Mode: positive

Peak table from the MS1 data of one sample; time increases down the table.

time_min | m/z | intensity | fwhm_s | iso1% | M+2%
16.70 | 265.969 | 1.1e1 | 3 | - | -
16.71 | 182.195 | 2.9e1 | 7 | - | -
16.71 | 630.602 | 2.7e1 | 7 | - | -
16.72 | 608.618 | 4.2e1 | 5 | - | -
16.72 | 624.651 | 3.9e1 | 7 | - | -
16.72 | 632.623 | 3.8e1 | 8 | - | -
16.72 | 634.624 | 3.1e1 | 10 | - | -
16.72 | 607.601 | 2.5e1 | 6 | - | -
16.72 | 672.635 | 2.2e1 | 7 | - | -
16.72 | 257.139 | 9.1e0 | 4 | - | -
16.73 | 580.587 | 3.8e1 | 3 | - | -
16.73 | 547.509 | 2.4e1 | 5 | - | -
16.73 | 591.565 | 2.3e1 | 11 | - | -
16.73 | 563.524 | 2.2e1 | 9 | - | -
16.73 | 645.618 | 1.9e1 | 8 | - | -
16.73 | 690.704 | 1.9e1 | 7 | - | -
16.73 | 646.631 | 3.6e1 | 5 | 59 | -
16.73 | 574.534 | 2.8e1 | 8 | - | -
16.73 | 215.128 | 2.0e1 | 4 | - | -
16.73 | 546.494 | 1.8e1 | 3 | - | -
16.73 | 507.452 | 1.6e1 | 7 | - | -
16.73 | 699.666 | 1.1e1 | 4 | - | -
16.73 | 527.427 | 9.4e0 | 4 | - | -
16.74 | 608.606 | 4.3e1 | 8 | - | -
16.74 | 536.520 | 3.0e1 | 4 | - | -
16.74 | 561.517 | 2.0e1 | 8 | - | -
16.74 | 572.512 | 2.0e1 | 4 | - | -
16.74 | 250.182 | 1.6e1 | 6 | - | -
16.74 | 523.493 | 1.6e1 | 4 | - | -
16.74 | 856.206 | 1.3e1 | 3 | - | -
16.75 | 576.563 | 3.7e1 | 7 | - | -
16.75 | 603.578 | 2.5e1 | 5 | - | -
16.75 | 217.112 | 2.0e1 | 12 | - | -
16.75 | 519.468 | 1.6e1 | 5 | - | -
16.75 | 716.709 | 1.4e1 | 5 | - | -
16.75 | 173.081 | 1.0e1 | 9 | - | -
16.76 | 594.596 | 4.6e1 | 8 | - | -
16.76 | 136.025 | 3.0e1 | 13 | - | -
16.76 | 710.634 | 1.2e1 | 5 | - | -
16.76 | 517.441 | 9.3e0 | 2 | - | -
16.77 | 590.569 | 3.2e1 | 4 | - | -
16.77 | 577.554 | 2.3e1 | 5 | - | -
16.77 | 510.499 | 2.3e1 | 5 | - | -
16.77 | 619.605 | 2.2e1 | 3 | - | -
16.77 | 742.713 | 9.1e0 | 3 | - | -
16.78 | 616.586 | 3.5e1 | 5 | - | -
16.78 | 610.629 | 3.3e1 | 3 | - | -
16.78 | 550.541 | 3.3e1 | 6 | - | -
16.78 | 602.564 | 3.0e1 | 7 | - | -
16.78 | 534.493 | 2.6e1 | 7 | - | -
16.78 | 102.088 | 2.1e1 | 4 | - | -
16.78 | 507.462 | 1.0e1 | 6 | - | -
16.79 | 624.639 | 4.1e1 | 4 | - | -
16.79 | 519.462 | 1.7e1 | 10 | - | -
16.79 | 667.696 | 1.1e1 | 6 | - | -
16.79 | 662.670 | 4.3e1 | 7 | - | -
16.79 | 171.152 | 1.3e1 | 6 | - | -
16.79 | 557.122 | 1.3e1 | 5 | - | -
16.79 | 105.961 | 1.3e1 | 5 | - | -
16.79 | 158.966 | 1.2e1 | 8 | - | -
16.79 | 129.994 | 1.1e1 | 4 | - | -
16.80 | 636.645 | 4.8e1 | 6 | - | -
16.80 | 622.628 | 4.3e1 | 9 | - | -
16.80 | 646.638 | 3.3e1 | 6 | 50 | -
16.80 | 548.529 | 3.1e1 | 4 | - | -
16.80 | 552.184 | 2.6e1 | 4 | - | -
16.80 | 543.136 | 2.3e1 | 7 | 53 | -
16.80 | 686.646 | 2.2e1 | 5 | - | -
16.80 | 598.644 | 1.6e1 | 3 | - | -
16.80 | 557.484 | 1.5e1 | 4 | - | -
16.81 | 582.594 | 4.6e1 | 16 | - | -
16.81 | 603.560 | 2.2e1 | 5 | - | -
16.81 | 564.216 | 2.2e1 | 3 | - | -
16.81 | 526.411 | 1.3e1 | 3 | - | -
16.81 | 331.217 | 1.3e1 | 7 | - | -
16.82 | 605.595 | 2.1e1 | 5 | - | -
16.82 | 103.961 | 2.0e1 | 6 | - | -
16.82 | 520.496 | 1.6e1 | 4 | - | -
16.83 | 610.636 | 3.9e1 | 10 | - | -
16.83 | 524.524 | 2.8e1 | 5 | - | -
16.83 | 689.696 | 1.5e1 | 4 | - | -
16.84 | 590.572 | 3.7e1 | 12 | - | -
16.84 | 560.520 | 2.7e1 | 5 | - | -
16.84 | 700.660 | 1.3e1 | 9 | - | -
16.84 | 510.512 | 2.5e1 | 7 | - | -
16.84 | 686.659 | 2.2e1 | 5 | - | -
16.84 | 595.607 | 2.1e1 | 4 | - | -
16.85 | 565.554 | 2.9e1 | 19 | - | -
16.85 | 631.601 | 1.9e1 | 3 | - | -
16.85 | 679.683 | 1.6e1 | 6 | - | -
16.85 | 512.539 | 1.6e1 | 4 | - | -
16.85 | 498.515 | 1.3e1 | 5 | - | -
16.85 | 684.632 | 1.2e1 | 4 | - | -
16.85 | 705.695 | 9.3e0 | 3 | - | -
16.86 | 620.617 | 4.4e1 | 8 | - | -
16.86 | 548.525 | 2.7e1 | 6 | - | -
16.86 | 215.127 | 1.9e1 | 3 | - | -
16.86 | 585.512 | 1.4e1 | 4 | - | -
16.87 | 581.593 | 2.2e1 | 4 | - | -
16.87 | 688.670 | 2.2e1 | 10 | - | -
16.87 | 619.610 | 2.2e1 | 5 | - | -
16.87 | 518.478 | 1.4e1 | 7 | - | -
16.87 | 226.950 | 1.3e1 | 3 | - | -
16.87 | 627.572 | 1.3e1 | 5 | - | -
16.88 | 338.353 | 3.7e1 | 4 | - | -
16.88 | 646.628 | 3.6e1 | 4 | - | -
16.88 | 664.689 | 2.4e1 | 5 | - | -
16.88 | 546.494 | 2.0e1 | 4 | - | -
16.88 | 678.685 | 2.0e1 | 5 | - | -
16.88 | 587.523 | 1.6e1 | 6 | - | -
16.88 | 503.432 | 1.1e1 | 5 | - | -
16.89 | 636.638 | 4.0e1 | 7 | - | -
16.89 | 630.602 | 2.7e1 | 3 | - | -
16.89 | 720.736 | 1.5e1 | 4 | - | -
16.90 | 552.548 | 4.0e1 | 16 | - | -
16.90 | 673.648 | 1.2e1 | 4 | - | -
16.90 | 594.597 | 4.5e1 | 8 | - | -
16.90 | 217.111 | 2.9e1 | 6 | - | -
16.90 | 728.700 | 1.8e1 | 6 | - | -
16.90 | 586.544 | 1.6e1 | 5 | - | -
16.90 | 438.391 | 1.3e1 | 5 | - | -
16.91 | 564.551 | 4.6e1 | 4 | - | -
16.91 | 674.660 | 3.3e1 | 10 | - | -
16.91 | 660.647 | 3.0e1 | 6 | - | -
16.91 | 532.487 | 2.1e1 | 4 | - | -
16.91 | 581.582 | 2.1e1 | 4 | - | -
16.91 | 484.489 | 1.2e1 | 7 | - | -
16.91 | 734.727 | 1.0e1 | 4 | - | -
16.91 | 107.970 | 1.0e1 | 7 | - | -
16.92 | 606.592 | 5.0e1 | 5 | - | -
16.92 | 604.580 | 3.6e1 | 5 | - | -
16.92 | 534.514 | 2.9e1 | 4 | - | -
16.92 | 526.537 | 2.5e1 | 6 | - | -
16.92 | 547.505 | 2.1e1 | 9 | - | -
16.92 | 631.615 | 1.4e1 | 4 | - | -
16.92 | 530.475 | 9.1e0 | 3 | - | -
16.93 | 578.567 | 4.3e1 | 11 | 58 | -
16.93 | 587.536 | 1.6e1 | 7 | - | -
16.94 | 564.560 | 5.1e1 | 3 | - | -
16.94 | 608.621 | 4.4e1 | 12 | - | -
16.94 | 632.618 | 3.7e1 | 12 | - | -
16.94 | 628.576 | 2.4e1 | 7 | - | -
16.94 | 706.736 | 1.9e1 | 4 | - | -
16.94 | 645.615 | 1.7e1 | 4 | - | -
16.94 | 527.531 | 1.5e1 | 4 | - | -
16.94 | 170.103 | 1.3e1 | 3 | - | -
16.95 | 605.578 | 2.2e1 | 3 | - | -
16.95 | 670.623 | 2.1e1 | 4 | - | -
16.95 | 603.571 | 1.8e1 | 6 | - | -
16.95 | 555.581 | 1.6e1 | 5 | - | -
16.95 | 129.989 | 1.4e1 | 9 | - | -
16.95 | 718.717 | 1.2e1 | 4 | - | -
16.95 | 391.297 | 4.3e1 | 6 | - | -
16.95 | 662.674 | 3.4e1 | 3 | - | -
16.95 | 538.531 | 3.0e1 | 4 | - | -
16.95 | 393.312 | 2.0e1 | 4 | - | -
16.95 | 544.505 | 1.8e1 | 4 | - | -
16.95 | 494.476 | 1.6e1 | 6 | - | -
16.95 | 112.090 | 1.5e1 | 5 | - | -
16.95 | 601.564 | 1.3e1 | 7 | - | -
16.96 | 635.645 | 3.0e1 | 7 | - | -
16.96 | 609.608 | 2.7e1 | 5 | - | -
16.96 | 562.530 | 2.6e1 | 8 | - | -
16.96 | 577.555 | 1.7e1 | 4 | - | -
16.96 | 625.654 | 1.4e1 | 5 | - | -
16.96 | 685.644 | 1.1e1 | 6 | - | -
16.96 | 613.530 | 9.1e0 | 6 | - | -
16.97 | 449.390 | 9.1e0 | 7 | - | -
16.98 | 698.675 | 2.6e1 | 7 | - | -
16.98 | 702.696 | 1.6e1 | 4 | - | -
16.98 | 553.451 | 1.2e1 | 3 | - | -
16.99 | 193.161 | 3.3e1 | 4 | - | -
16.99 | 267.185 | 2.7e1 | 4 | - | -
16.99 | 595.488 | 1.0e1 | 3 | - | -
17.00 | 211.174 | 2.8e1 | 4 | - | -
17.00 | 712.691 | 1.1e1 | 7 | - | -
17.01 | 384.351 | 1.7e1 | 2 | - | -
17.02 | 170.103 | 1.2e1 | 7 | - | -
17.03 | 331.206 | 1.1e1 | 7 | - | -
17.04 | 554.564 | 3.7e1 | 5 | - | -
17.04 | 105.957 | 1.1e1 | 10 | - | -
17.05 | 704.718 | 2.1e1 | 5 | - | -
17.05 | 531.461 | 2.1e1 | 4 | - | -
17.05 | 525.521 | 1.8e1 | 5 | - | -
17.05 | 526.419 | 1.4e1 | 3 | - | -
17.05 | 102.094 | 1.4e1 | 5 | - | -
17.06 | 609.621 | 4.1e1 | 4 | - | -
17.06 | 526.538 | 2.9e1 | 3 | - | -
17.06 | 597.602 | 2.8e1 | 4 | - | -
17.06 | 129.992 | 2.1e1 | 5 | - | -
17.06 | 726.692 | 1.7e1 | 4 | - | -
17.06 | 527.433 | 1.4e1 | 10 | - | -
17.06 | 495.468 | 1.1e1 | 3 | - | -
17.06 | 674.655 | 4.3e1 | 4 | - | -
17.06 | 660.655 | 3.7e1 | 5 | 57 | -
17.06 | 535.501 | 3.1e1 | 4 | - | -
17.06 | 574.532 | 3.1e1 | 9 | - | -
17.06 | 651.664 | 3.0e1 | 5 | - | -
17.06 | 508.484 | 2.2e1 | 3 | - | -
17.06 | 647.636 | 2.1e1 | 4 | - | -
